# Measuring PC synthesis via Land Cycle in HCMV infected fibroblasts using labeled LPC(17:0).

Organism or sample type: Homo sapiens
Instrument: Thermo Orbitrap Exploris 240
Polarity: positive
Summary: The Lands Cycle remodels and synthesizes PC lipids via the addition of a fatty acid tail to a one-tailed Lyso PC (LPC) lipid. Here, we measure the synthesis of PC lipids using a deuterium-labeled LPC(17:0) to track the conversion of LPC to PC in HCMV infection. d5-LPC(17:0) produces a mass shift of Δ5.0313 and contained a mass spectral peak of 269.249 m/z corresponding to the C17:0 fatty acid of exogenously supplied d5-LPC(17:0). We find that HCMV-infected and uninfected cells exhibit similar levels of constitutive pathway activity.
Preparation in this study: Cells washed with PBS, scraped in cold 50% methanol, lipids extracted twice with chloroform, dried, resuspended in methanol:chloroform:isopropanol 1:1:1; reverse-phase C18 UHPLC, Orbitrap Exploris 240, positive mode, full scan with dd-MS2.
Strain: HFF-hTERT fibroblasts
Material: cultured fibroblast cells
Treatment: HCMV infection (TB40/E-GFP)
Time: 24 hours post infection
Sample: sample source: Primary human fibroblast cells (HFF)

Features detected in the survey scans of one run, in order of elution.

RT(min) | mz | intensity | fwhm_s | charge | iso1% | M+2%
12.60 | 940.833 | 2.4e5 | 11 | - | - | -
12.60 | 579.534 | 1.7e5 | 6 | - | - | -
12.60 | 1692.523 | 1.6e5 | 4 | 1 | 91 | 71
12.60 | 834.791 | 1.6e5 | 8 | 1 | 61 | -
12.60 | 1687.569 | 1.5e5 | 3 | 1 | 132 | 75
12.60 | 942.735 | 1.0e5 | 6 | 1 | 57 | -
12.60 | 918.885 | 9.9e4 | 8 | - | - | -
12.60 | 1233.946 | 8.8e4 | 4 | 1 | 84 | -
12.60 | 1052.865 | 7.9e4 | 15 | - | - | -
12.60 | 915.715 | 7.2e4 | 4 | - | - | -
12.60 | 1731.546 | 6.6e4 | 3 | - | - | -
12.61 | 873.731 | 5.4e5 | 5 | 1 | 63 | 18
12.61 | 687.605 | 4.1e5 | 9 | 1 | 53 | 13
12.61 | 565.519 | 2.7e5 | 4 | 1 | 37 | -
12.61 | 925.744 | 2.3e5 | 5 | 1 | 68 | 23
12.61 | 934.792 | 1.5e5 | 10 | 1 | 29 | -
12.61 | 1248.034 | 7.3e4 | 4 | 1 | 92 | -
12.63 | 663.607 | 7.8e4 | 7 | - | - | -
12.66 | 804.759 | 8.1e5 | 4 | 1 | 54 | 19
12.66 | 1000.926 | 7.7e5 | 4 | 1 | 72 | 25
12.66 | 1012.926 | 5.3e5 | 10 | 1 | 79 | -
12.66 | 725.621 | 4.8e5 | 5 | 1 | 55 | 15
12.66 | 953.927 | 3.5e5 | 4 | 1 | 53 | -
12.66 | 906.882 | 2.4e5 | 6 | 1 | 92 | -
12.66 | 921.788 | 2.1e5 | 9 | 1 | 74 | -
12.66 | 240.269 | 1.4e5 | 5 | - | - | -
12.66 | 762.712 | 1.2e5 | 4 | - | - | -
12.66 | 827.747 | 1.2e5 | 7 | 1 | 63 | -
12.66 | 790.743 | 1.1e5 | 5 | - | - | -
12.66 | 791.747 | 9.8e4 | 4 | - | - | -
12.66 | 926.898 | 9.5e4 | 4 | - | - | -
12.66 | 1005.958 | 9.0e4 | 6 | - | - | -
12.66 | 1317.115 | 8.7e4 | 21 | 1 | 99 | -
12.66 | 591.535 | 8.5e4 | 20 | - | - | -
12.66 | 966.848 | 8.1e4 | 16 | - | - | -
12.67 | 888.804 | 4.4e5 | 5 | 1 | 55 | -
12.67 | 822.791 | 2.4e5 | 7 | 1 | 68 | -
12.67 | 860.807 | 9.2e4 | 3 | - | - | -
12.68 | 951.761 | 1.6e5 | 6 | 1 | 58 | -
12.69 | 899.747 | 3.7e5 | 6 | 1 | 55 | 18
12.72 | 708.666 | 7.1e4 | 4 | 1 | 64 | -
12.73 | 954.848 | 3.6e5 | 9 | 1 | 71 | -
12.73 | 1038.942 | 1.7e5 | 8 | 1 | 94 | 35
12.73 | 960.807 | 8.2e4 | 7 | - | - | -
12.73 | 959.804 | 7.7e4 | 9 | - | - | -
12.74 | 944.270 | 7.2e4 | 4 | - | - | -
12.77 | 747.684 | 1.3e5 | 7 | - | - | -
12.77 | 751.637 | 8.7e4 | 8 | 1 | 57 | -
12.77 | 1871.504 | 8.7e4 | 6 | 1 | 82 | -
12.78 | 925.762 | 1.6e5 | 6 | 1 | 55 | -
12.79 | 974.911 | 8.8e5 | 6 | 1 | 67 | -
12.79 | 754.744 | 6.7e5 | 4 | 1 | 65 | 22
12.79 | 670.650 | 3.7e5 | 4 | 1 | 43 | -
12.79 | 848.806 | 2.3e5 | 8 | 1 | 64 | 23
12.79 | 993.958 | 2.0e5 | 6 | 1 | 83 | 32
12.79 | 1328.221 | 1.6e5 | 3 | 1 | 98 | 50
12.79 | 740.727 | 1.3e5 | 6 | 1 | 49 | -
12.79 | 815.746 | 1.2e5 | 4 | 1 | 59 | -
12.79 | 830.775 | 1.2e5 | 6 | - | - | -
12.79 | 853.763 | 1.1e5 | 7 | 1 | 63 | -
12.79 | 712.697 | 8.3e4 | 3 | - | - | -
12.79 | 918.884 | 7.1e4 | 8 | 1 | 69 | -
12.80 | 922.879 | 8.1e5 | 5 | 1 | 63 | 19
12.80 | 946.879 | 5.9e5 | 6 | 1 | 54 | -
12.80 | 579.535 | 3.8e5 | 4 | 1 | 34 | -
12.80 | 810.791 | 2.8e5 | 4 | 1 | 54 | -
12.80 | 941.927 | 2.4e5 | 3 | 1 | 78 | -
12.80 | 894.883 | 2.4e5 | 4 | 1 | 72 | -
12.80 | 1524.389 | 2.2e5 | 3 | 1 | 118 | 77
12.80 | 932.900 | 1.8e5 | 8 | 1 | 81 | -
12.80 | 1715.599 | 1.6e5 | 3 | 1 | 126 | -
12.80 | 746.681 | 1.5e5 | 8 | - | - | -
12.80 | 913.896 | 1.2e5 | 5 | 1 | 63 | -
12.80 | 1345.146 | 1.2e5 | 20 | - | - | -
12.80 | 1720.554 | 1.1e5 | 4 | 1 | 151 | -
12.80 | 831.778 | 1.1e5 | 7 | - | - | -
12.80 | 927.910 | 8.3e4 | 3 | - | - | -
12.80 | 489.415 | 7.0e4 | 9 | - | - | -
12.80 | 225.196 | 6.6e4 | 28 | - | - | -
12.81 | 887.746 | 5.1e5 | 4 | 1 | 53 | 20
12.81 | 929.731 | 7.0e4 | 4 | - | - | -
12.82 | 939.760 | 2.7e5 | 4 | 1 | 52 | -
12.82 | 1247.961 | 1.1e5 | 5 | 1 | 70 | -
12.82 | 1007.747 | 7.9e4 | 3 | - | - | -
12.82 | 1354.235 | 7.7e4 | 3 | - | - | -
12.82 | 1262.048 | 7.4e4 | 4 | 1 | 77 | -
12.82 | 601.486 | 6.6e4 | 10 | - | - | -
12.83 | 942.848 | 2.8e5 | 9 | 1 | 71 | -
12.83 | 1550.405 | 1.3e5 | 4 | 1 | 135 | -
12.84 | 766.744 | 2.2e5 | 4 | 1 | 54 | -
12.84 | 738.712 | 1.3e5 | 5 | 1 | 59 | -
12.84 | 1381.256 | 1.0e5 | 3 | - | - | -
12.84 | 752.728 | 7.1e4 | 4 | - | - | -
12.84 | 1380.252 | 7.0e4 | 3 | - | - | -
12.84 | 957.752 | 6.7e4 | 4 | - | - | -
12.85 | 1014.942 | 6.4e5 | 8 | 1 | 68 | -
12.85 | 936.809 | 1.7e5 | 9 | 1 | 45 | -
12.85 | 1026.942 | 1.4e5 | 8 | 1 | 81 | 32
12.85 | 717.595 | 1.2e5 | 4 | 1 | 43 | -
12.87 | 836.807 | 4.9e5 | 7 | 1 | 64 | 20
12.88 | 920.900 | 4.7e5 | 6 | 1 | 75 | 19
12.88 | 981.958 | 3.2e5 | 5 | 1 | 68 | 30
12.88 | 935.804 | 2.4e5 | 8 | - | - | -
12.88 | 841.762 | 2.2e5 | 8 | 1 | 72 | 21
12.88 | 1016.949 | 1.8e5 | 9 | 1 | 28 | -
12.89 | 897.789 | 9.0e5 | 6 | 1 | 78 | -
12.89 | 897.864 | 4.2e5 | 6 | 1 | 63 | 22
12.89 | 934.879 | 3.7e5 | 5 | 1 | 79 | -
12.89 | 856.791 | 1.3e5 | 4 | 1 | 64 | -
12.89 | 906.885 | 1.2e5 | 7 | 1 | 60 | -
12.89 | 913.763 | 1.2e5 | 4 | 1 | 59 | -
12.90 | 772.697 | 1.5e5 | 4 | 1 | 70 | -
12.91 | 777.652 | 7.1e4 | 4 | - | - | -
12.94 | 981.278 | 8.1e4 | 5 | 2 | 85 | -
12.95 | 862.822 | 2.2e5 | 9 | 1 | 66 | 17
12.97 | 918.849 | 8.6e5 | 7 | 1 | 72 | 28
12.97 | 1002.942 | 6.6e5 | 7 | 1 | 73 | 32
12.97 | 722.681 | 3.3e5 | 6 | 1 | 56 | 16
12.97 | 806.775 | 3.1e5 | 6 | 1 | 63 | 25
12.97 | 727.636 | 2.3e5 | 6 | 1 | 48 | 21
12.97 | 946.916 | 2.3e5 | 8 | 1 | 60 | -
12.97 | 923.804 | 2.1e5 | 8 | 1 | 59 | 25
12.97 | 867.779 | 1.2e5 | 8 | 1 | 54 | -
12.97 | 1007.973 | 7.1e4 | 8 | 1 | 89 | -
12.97 | 792.760 | 7.0e4 | 4 | 1 | 49 | -
13.00 | 829.762 | 2.7e5 | 4 | 1 | 57 | 20
13.01 | 908.900 | 5.1e5 | 5 | 1 | 60 | 23
13.01 | 922.879 | 5.1e5 | 5 | 1 | 68 | 27
13.01 | 824.807 | 4.5e5 | 5 | 1 | 63 | 19
13.01 | 957.867 | 2.8e5 | 10 | - | - | -
13.01 | 1040.958 | 2.8e5 | 8 | - | - | -
13.01 | 885.864 | 2.3e5 | 5 | 1 | 65 | 23
13.01 | 969.958 | 2.0e5 | 5 | 1 | 70 | 31
13.01 | 894.885 | 1.1e5 | 5 | 1 | 66 | -
13.01 | 1346.150 | 9.5e4 | 20 | - | - | -
13.01 | 551.540 | 9.3e4 | 6 | 1 | 49 | -
13.01 | 961.819 | 8.3e4 | 10 | - | - | -
13.01 | 891.821 | 6.9e4 | 6 | - | - | -
13.02 | 901.762 | 1.5e5 | 5 | 1 | 65 | -
13.04 | 956.864 | 4.6e5 | 9 | - | - | -
13.04 | 945.867 | 1.9e5 | 10 | - | - | -
13.04 | 1041.961 | 1.9e5 | 9 | 1 | 38 | -
13.04 | 1028.958 | 1.9e5 | 8 | 1 | 74 | 27
13.04 | 1347.159 | 1.1e5 | 18 | - | - | -
13.07 | 794.775 | 7.8e4 | 4 | 1 | 56 | -
13.07 | 710.681 | 7.6e4 | 4 | - | - | -
13.08 | 934.916 | 6.0e5 | 6 | 1 | 74 | 18
13.08 | 850.822 | 6.0e5 | 6 | 1 | 62 | 17
13.08 | 911.804 | 5.1e5 | 6 | 1 | 62 | 22
13.08 | 855.778 | 3.0e5 | 6 | 1 | 64 | 23
13.08 | 944.864 | 2.6e5 | 10 | - | - | -
13.08 | 977.930 | 2.5e5 | 7 | - | - | -
13.08 | 948.895 | 2.4e5 | 6 | 1 | 76 | -
13.08 | 911.880 | 1.5e5 | 4 | 1 | 49 | -
13.08 | 920.901 | 1.5e5 | 8 | 1 | 89 | -
13.08 | 897.773 | 1.2e5 | 52 | - | - | -
13.08 | 715.637 | 1.1e5 | 4 | 1 | 52 | -
13.08 | 995.973 | 1.1e5 | 4 | 1 | 53 | -
13.08 | 1348.165 | 8.6e4 | 15 | - | - | -
13.08 | 892.869 | 8.2e4 | 3 | - | - | -
13.09 | 832.791 | 4.8e5 | 5 | 1 | 60 | 25
13.09 | 818.775 | 8.5e4 | 5 | 1 | 76 | -
13.11 | 748.697 | 5.5e5 | 6 | 1 | 60 | 18
13.11 | 753.652 | 3.3e5 | 6 | 1 | 57 | 18
13.13 | 934.874 | 2.2e5 | 8 | - | - | -
13.13 | 1017.787 | 7.0e4 | 4 | 2 | 124 | -
13.16 | 932.864 | 7.0e5 | 7 | 1 | 76 | -
13.16 | 1016.958 | 5.3e5 | 7 | 1 | 77 | 25
13.16 | 937.820 | 2.0e5 | 7 | 1 | 76 | -
13.18 | 876.838 | 1.0e5 | 8 | 1 | 66 | -
13.18 | 960.933 | 9.2e4 | 6 | - | - | -
13.20 | 899.879 | 6.9e4 | 5 | 1 | 58 | -
13.21 | 922.916 | 8.8e5 | 4 | 1 | 72 | 19
13.21 | 838.822 | 7.8e5 | 4 | 1 | 60 | 19
13.21 | 843.778 | 4.5e5 | 4 | 1 | 57 | 18
13.21 | 899.805 | 2.6e5 | 3 | - | - | -
13.21 | 908.901 | 1.7e5 | 5 | 1 | 67 | 24
13.21 | 970.880 | 1.1e5 | 11 | 1 | 57 | -
13.21 | 880.870 | 1.0e5 | 5 | 1 | 71 | -
13.21 | 551.540 | 8.7e4 | 5 | - | - | -
13.21 | 565.553 | 7.9e4 | 4 | 1 | 40 | -
13.22 | 978.942 | 7.7e5 | 4 | 1 | 73 | 26
13.22 | 774.713 | 1.9e5 | 4 | 1 | 49 | 15
13.22 | 779.668 | 8.8e4 | 4 | 1 | 66 | -
13.23 | 858.806 | 1.4e5 | 5 | 1 | 73 | 24
13.23 | 848.879 | 7.1e4 | 4 | 1 | 65 | -
13.25 | 703.637 | 8.8e4 | 5 | 1 | 53 | -
13.27 | 869.793 | 1.7e5 | 6 | 1 | 59 | 20
13.28 | 920.865 | 3.4e5 | 6 | 1 | 62 | 28
13.28 | 864.838 | 2.9e5 | 6 | 1 | 71 | 17
13.28 | 1042.974 | 1.9e5 | 9 | 1 | 71 | 26
13.28 | 925.821 | 8.6e4 | 8 | 1 | 69 | -
13.29 | 958.879 | 3.8e5 | 13 | 1 | 68 | -
13.29 | 369.352 | 3.1e5 | 6 | 1 | 37 | -
13.29 | 948.932 | 3.0e5 | 6 | 1 | 63 | 23
13.29 | 1004.958 | 2.5e5 | 6 | 1 | 76 | 30
13.29 | 899.789 | 1.4e5 | 64 | - | - | -
13.29 | 963.835 | 7.6e4 | 9 | 1 | 78 | -
13.30 | 808.791 | 5.5e5 | 4 | 1 | 54 | 19
13.30 | 724.697 | 4.4e5 | 4 | 1 | 56 | 15
13.30 | 794.775 | 8.2e4 | 5 | 1 | 64 | -
13.31 | 729.652 | 4.2e5 | 6 | 1 | 56 | 17
13.35 | 946.880 | 2.1e5 | 8 | 1 | 91 | -
13.36 | 1030.974 | 1.7e5 | 6 | 1 | 67 | 27
13.36 | 1373.177 | 1.4e5 | 18 | 1 | 70 | 76
13.36 | 1068.990 | 8.8e4 | 8 | 1 | 76 | 28
13.36 | 890.853 | 8.1e4 | 6 | 1 | 59 | -
13.36 | 974.948 | 7.1e4 | 7 | 1 | 75 | -
13.39 | 755.668 | 1.9e5 | 6 | - | - | -
13.40 | 936.931 | 4.9e5 | 4 | 1 | 61 | 24
13.40 | 978.942 | 4.1e5 | 6 | 1 | 73 | 29
13.40 | 834.806 | 2.9e5 | 6 | 1 | 76 | 27
13.40 | 857.793 | 2.1e5 | 5 | 1 | 56 | 23
13.40 | 922.916 | 1.2e5 | 6 | 1 | 55 | -
13.41 | 913.819 | 5.3e5 | 4 | 1 | 66 | 26
13.41 | 852.838 | 3.5e5 | 5 | 1 | 61 | 24
13.41 | 750.712 | 2.5e5 | 6 | 1 | 58 | 24
13.42 | 950.911 | 2.5e5 | 7 | 1 | 80 | -
13.42 | 756.671 | 1.1e5 | 6 | 1 | 32 | -
13.42 | 929.794 | 7.5e4 | 5 | 1 | 58 | -
13.43 | 972.896 | 1.2e5 | 12 | - | - | -
13.43 | 1056.990 | 6.8e4 | 10 | - | - | -
13.46 | 1091.807 | 6.7e4 | 4 | 2 | 144 | -
13.47 | 934.880 | 3.3e5 | 8 | 1 | 68 | -
13.47 | 1018.974 | 2.1e5 | 7 | 1 | 77 | 27
13.47 | 878.854 | 8.4e4 | 7 | 1 | 66 | -
13.48 | 962.948 | 1.0e5 | 7 | 1 | 61 | -
13.48 | 939.835 | 7.2e4 | 6 | 1 | 78 | -
13.52 | 960.895 | 4.1e5 | 8 | 1 | 67 | -
13.52 | 966.853 | 7.4e4 | 6 | 1 | 47 | -
13.53 | 776.728 | 5.0e5 | 4 | 1 | 57 | 17
13.53 | 860.822 | 4.2e5 | 4 | 1 | 67 | 25
13.53 | 1044.989 | 2.4e5 | 6 | 1 | 68 | 26
13.53 | 781.684 | 2.4e5 | 6 | - | - | -
13.53 | 782.687 | 2.0e5 | 4 | 1 | 37 | -
13.53 | 846.807 | 8.6e4 | 4 | 1 | 64 | -
13.55 | 965.851 | 8.6e4 | 8 | - | - | -
13.61 | 922.881 | 1.2e5 | 5 | 1 | 61 | -
13.61 | 950.948 | 1.1e5 | 4 | 1 | 64 | 29
13.61 | 866.854 | 8.7e4 | 5 | 1 | 73 | -
13.62 | 987.914 | 2.3e5 | 10 | - | - | -
13.62 | 1071.005 | 1.2e5 | 8 | 1 | 80 | 40
13.62 | 1007.977 | 8.4e4 | 4 | 1 | 37 | -
13.62 | 1129.315 | 6.9e4 | 4 | 2 | 135 | -
13.65 | 876.911 | 1.0e5 | 5 | 1 | 80 | -
13.66 | 1401.209 | 1.1e5 | 11 | 1 | 82 | 81
13.66 | 1032.989 | 1.0e5 | 5 | 1 | 77 | 39
13.66 | 976.963 | 8.9e4 | 6 | 1 | 67 | -
13.66 | 1485.304 | 6.7e4 | 9 | 1 | 73 | 92
13.67 | 948.896 | 1.2e5 | 7 | 1 | 73 | -
13.69 | 922.856 | 1.7e5 | 4 | 1 | 62 | -
13.69 | 1006.952 | 1.0e5 | 4 | 1 | 90 | 25
13.72 | 1059.006 | 9.0e4 | 7 | 1 | 69 | -
13.73 | 794.775 | 1.3e5 | 5 | 1 | 57 | -
13.73 | 974.911 | 1.2e5 | 6 | 1 | 67 | 24
13.74 | 369.352 | 5.9e5 | 4 | 1 | 27 | -
13.74 | 822.806 | 1.9e5 | 5 | 1 | 64 | 19
13.74 | 1032.967 | 1.1e5 | 5 | 1 | 74 | 30
13.75 | 948.871 | 1.6e5 | 5 | 1 | 72 | 23
13.75 | 773.658 | 9.7e4 | 5 | 1 | 59 | -
13.77 | 1165.825 | 6.8e4 | 3 | 2 | 119 | -
13.80 | 936.896 | 1.8e5 | 6 | 1 | 60 | 20
13.80 | 1020.990 | 1.1e5 | 4 | 1 | 70 | -
13.80 | 964.964 | 6.8e4 | 4 | 1 | 51 | -
13.82 | 778.744 | 2.5e5 | 6 | 1 | 62 | 21
13.82 | 783.699 | 1.8e5 | 6 | 1 | 62 | 23
13.84 | 862.837 | 2.4e5 | 6 | 1 | 58 | -
13.84 | 1047.005 | 1.1e5 | 9 | 1 | 80 | -
13.85 | 962.910 | 2.0e5 | 8 | 1 | 60 | 30
13.91 | 988.926 | 2.4e5 | 8 | 1 | 65 | -
13.91 | 1073.021 | 1.4e5 | 7 | - | - | -
13.91 | 1203.334 | 9.2e4 | 4 | 2 | 77 | -
13.94 | 1074.024 | 1.1e5 | 7 | - | - | -
13.94 | 850.837 | 9.0e4 | 5 | 1 | 71 | -
13.94 | 766.744 | 8.5e4 | 4 | 1 | 52 | -
13.95 | 771.699 | 8.3e4 | 5 | 1 | 44 | -
13.95 | 1014.942 | 7.5e4 | 8 | 1 | 96 | 32
14.04 | 904.942 | 2.0e5 | 4 | 1 | 65 | 27
14.04 | 803.822 | 1.2e5 | 4 | 1 | 64 | -
14.04 | 825.803 | 8.7e4 | 4 | 1 | 67 | -
14.04 | 820.848 | 7.5e4 | 6 | 1 | 72 | -
14.13 | 759.699 | 1.8e5 | 4 | 1 | 46 | 24
14.13 | 838.838 | 1.7e5 | 6 | 1 | 81 | -
14.13 | 754.743 | 1.1e5 | 4 | 1 | 55 | -
14.15 | 369.352 | 3.4e5 | 6 | 1 | 30 | -
14.16 | 785.715 | 4.5e5 | 5 | 1 | 65 | 21
14.16 | 850.837 | 1.1e5 | 6 | 1 | 85 | -
14.17 | 864.853 | 6.3e5 | 5 | 1 | 61 | 21
14.17 | 780.759 | 5.9e5 | 5 | 1 | 56 | 16
14.17 | 822.806 | 7.7e4 | 5 | 1 | 49 | -
14.20 | 990.941 | 9.1e4 | 6 | - | - | -
14.26 | 946.879 | 7.2e4 | 10 | 1 | 56 | -
14.32 | 1314.364 | 6.9e4 | 4 | 2 | 119 | -
14.40 | 932.973 | 1.3e5 | 4 | 1 | 65 | 25
14.40 | 848.879 | 7.0e4 | 4 | 1 | 56 | -
14.51 | 1365.146 | 8.1e4 | 4 | 1 | 94 | 51
14.52 | 1281.052 | 1.9e5 | 4 | 1 | 96 | 55
14.54 | 866.869 | 9.4e4 | 6 | 1 | 69 | -
14.54 | 787.730 | 8.6e4 | 5 | 1 | 48 | -
14.54 | 782.774 | 6.8e4 | 4 | 1 | 63 | -
14.55 | 1388.882 | 7.8e4 | 4 | 2 | 87 | -
14.55 | 369.352 | 7.5e4 | 6 | - | - | -
14.60 | 441.298 | 8.6e4 | 354 | - | - | -
14.75 | 1264.191 | 8.7e4 | 4 | 1 | 52 | -
15.19 | 1331.250 | 1.6e5 | 4 | 1 | 105 | 68
15.21 | 760.585 | 7.4e4 | 4 | - | - | -
15.42 | 306.277 | 8.3e4 | 90 | - | - | -
15.60 | 1399.312 | 6.7e4 | 5 | 1 | 105 | 53
15.98 | 497.382 | 1.1e5 | 231 | - | - | -
16.33 | 210.121 | 7.0e4 | 374 | - | - | -
16.65 | 712.645 | 1.2e5 | 42 | - | - | -
16.74 | 740.676 | 8.3e4 | 26 | - | - | -
16.84 | 277.180 | 7.1e4 | 59 | - | - | -
16.85 | 489.225 | 6.4e5 | 455 | - | - | -
16.85 | 672.605 | 1.5e5 | 365 | 1 | 21 | -
16.85 | 988.923 | 7.6e4 | 4 | - | - | -
16.86 | 713.648 | 6.7e4 | 13 | - | - | -
16.92 | 420.345 | 6.8e4 | 42 | - | - | -
16.94 | 648.525 | 6.6e4 | 44 | - | - | -
17.09 | 662.608 | 7.7e4 | 141 | - | - | -
17.10 | 428.176 | 9.8e4 | 367 | - | - | -
17.10 | 366.373 | 7.7e4 | 88 | - | - | -
17.14 | 450.358 | 2.5e5 | 430 | - | - | -
17.16 | 469.220 | 1.8e5 | 446 | - | - | -
17.20 | 464.264 | 1.4e5 | 473 | - | - | -
17.20 | 586.453 | 1.3e5 | 431 | - | - | -
17.20 | 700.635 | 1.0e5 | 107 | - | - | -
17.20 | 396.332 | 9.2e4 | 18 | - | - | -
17.21 | 783.727 | 8.9e4 | 96 | - | - | -
17.25 | 417.144 | 7.5e4 | 333 | - | - | -
17.35 | 516.332 | 8.5e4 | 278 | - | - | -
17.37 | 683.319 | 1.3e5 | 339 | - | - | -
17.47 | 483.272 | 3.4e5 | 491 | - | - | -
17.47 | 453.225 | 1.8e5 | 483 | - | - | -
17.54 | 393.291 | 9.2e4 | 407 | - | - | -
17.55 | 285.298 | 3.6e5 | 823 | - | - | -
17.60 | 754.692 | 2.9e5 | 383 | - | - | -
17.60 | 490.228 | 2.2e5 | 398 | - | - | -
17.60 | 471.214 | 1.9e5 | 465 | 1 | 37 | -
17.60 | 531.272 | 1.3e5 | 415 | - | - | -
17.65 | 427.173 | 3.4e5 | 439 | - | - | -
17.67 | 810.755 | 7.8e4 | 24 | - | - | -
17.69 | 377.196 | 9.7e4 | 355 | - | - | -
17.70 | 209.117 | 4.7e5 | 620 | - | - | -
17.70 | 550.352 | 1.8e5 | 310 | - | - | -
17.70 | 448.269 | 1.3e5 | 497 | - | - | -
17.70 | 401.184 | 8.7e4 | 123 | - | - | -
17.71 | 484.269 | 4.7e5 | 625 | - | - | -
17.71 | 404.207 | 2.9e5 | 567 | - | - | -
17.71 | 437.273 | 2.1e5 | 495 | - | - | -
17.71 | 466.259 | 2.0e5 | 543 | - | - | -
17.71 | 422.217 | 1.9e5 | 520 | - | - | -
17.71 | 526.316 | 1.8e5 | 470 | - | - | -
17.71 | 419.262 | 1.4e5 | 451 | 1 | 18 | -
17.71 | 457.136 | 1.0e5 | 202 | - | - | -
17.71 | 685.616 | 9.4e4 | 67 | - | - | -
17.72 | 479.320 | 1.9e5 | 374 | - | - | -
17.77 | 442.228 | 3.2e5 | 432 | - | - | -
17.81 | 558.422 | 7.8e4 | 258 | - | - | -
17.82 | 506.311 | 8.1e4 | 229 | 1 | 44 | 35
17.83 | 506.348 | 8.3e4 | 103 | - | - | -
17.84 | 460.306 | 2.4e5 | 373 | - | - | -
17.84 | 484.155 | 1.4e5 | 192 | 1 | 33 | -
17.85 | 436.269 | 7.6e5 | 626 | - | - | -
17.85 | 381.167 | 6.2e5 | 466 | - | - | -
17.85 | 520.363 | 4.8e5 | 378 | - | - | -
17.85 | 568.363 | 4.6e5 | 428 | 1 | 40 | -
17.85 | 656.582 | 3.4e5 | 394 | - | - | -
17.85 | 562.410 | 2.4e5 | 364 | 1 | 27 | -
17.85 | 610.410 | 1.4e5 | 184 | - | - | -
17.85 | 503.356 | 1.3e5 | 164 | 1 | 24 | -
17.85 | 405.210 | 9.0e4 | 190 | - | - | -
17.85 | 665.308 | 6.8e4 | 182 | - | - | -
17.86 | 214.217 | 6.9e4 | 263 | - | - | -
17.91 | 419.243 | 1.3e5 | 462 | 1 | 34 | -
17.92 | 527.320 | 7.5e4 | 120 | - | - | -
17.98 | 485.273 | 1.7e5 | 497 | - | - | -
17.99 | 554.348 | 7.7e4 | 160 | - | - | -
18.01 | 212.201 | 8.7e4 | 341 | - | - | -
18.01 | 454.374 | 8.6e4 | 162 | - | - | -
18.05 | 528.411 | 1.6e5 | 471 | - | - | -
18.06 | 376.212 | 9.0e5 | 661 | - | - | -
18.08 | 279.159 | 1.7e5 | 687 | - | - | -
18.08 | 251.164 | 1.0e5 | 446 | - | - | -
18.08 | 517.220 | 7.2e4 | 303 | - | - | -
18.09 | 257.267 | 5.0e5 | 829 | - | - | -
18.09 | 684.614 | 2.2e5 | 223 | - | - | -
18.10 | 467.262 | 7.9e4 | 202 | - | - | -
18.25 | 725.366 | 1.0e5 | 275 | - | - | -
18.25 | 532.363 | 7.7e4 | 47 | - | - | -
18.26 | 588.511 | 1.0e5 | 280 | - | - | -
18.50 | 478.316 | 5.7e5 | 470 | - | - | -
18.50 | 600.520 | 2.7e5 | 396 | - | - | -
18.50 | 442.295 | 1.3e5 | 385 | - | - | -
18.50 | 451.361 | 7.9e4 | 50 | - | - | -
18.51 | 358.201 | 8.1e5 | 717 | 1 | 26 | 4
18.51 | 502.353 | 3.5e5 | 381 | - | - | -
18.51 | 616.463 | 1.3e5 | 502 | - | - | -
18.56 | 488.337 | 8.4e4 | 243 | - | - | -
18.56 | 357.318 | 7.2e4 | 74 | - | - | -
